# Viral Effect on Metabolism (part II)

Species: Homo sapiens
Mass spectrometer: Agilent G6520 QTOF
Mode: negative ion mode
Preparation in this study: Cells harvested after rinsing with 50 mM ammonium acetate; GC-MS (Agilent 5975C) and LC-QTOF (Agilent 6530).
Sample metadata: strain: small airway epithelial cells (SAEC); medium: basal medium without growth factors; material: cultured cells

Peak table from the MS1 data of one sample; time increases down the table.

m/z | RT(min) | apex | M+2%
519.931 | 19.93 | 3.0e3 | -
375.180 | 19.93 | 1.3e3 | -
271.083 | 19.93 | 1.2e3 | -
274.053 | 19.93 | 1.2e3 | -
475.304 | 19.94 | 1.5e3 | -
541.923 | 19.94 | 1.2e3 | -
461.291 | 19.96 | 2.0e3 | -
525.937 | 19.96 | 1.2e3 | -
480.979 | 19.98 | 2.1e3 | -
186.979 | 19.99 | 1.8e3 | -
255.022 | 19.99 | 1.4e3 | -
249.027 | 20.01 | 2.7e3 | -
542.901 | 20.01 | 1.8e3 | -
307.075 | 20.01 | 1.3e3 | -
198.958 | 20.01 | 1.2e3 | -
526.921 | 20.03 | 2.1e3 | -
263.037 | 20.03 | 1.5e3 | -
392.901 | 20.11 | 1.8e3 | -
505.460 | 20.11 | 1.2e3 | -
461.288 | 20.14 | 1.6e3 | -
359.201 | 20.14 | 1.2e3 | -
489.286 | 20.16 | 1.3e3 | -
392.903 | 20.19 | 2.2e3 | 27
550.947 | 20.19 | 1.7e3 | -
1034.980 | 20.19 | 1.4e3 | -
311.467 | 20.21 | 1.4e3 | -
307.076 | 20.21 | 1.2e3 | -
427.023 | 20.23 | 3.3e3 | -
760.193 | 20.23 | 2.1e3 | -
535.951 | 20.23 | 1.7e3 | -
516.020 | 20.23 | 1.6e3 | -
581.898 | 20.23 | 1.4e3 | -
546.944 | 20.23 | 1.2e3 | -
623.942 | 20.24 | 2.0e3 | -
263.978 | 20.24 | 1.4e3 | -
661.902 | 20.24 | 1.3e3 | -
625.937 | 20.24 | 1.2e3 | -
448.000 | 20.26 | 3.3e3 | -
263.976 | 20.26 | 1.3e3 | -
545.942 | 20.28 | 2.1e3 | -
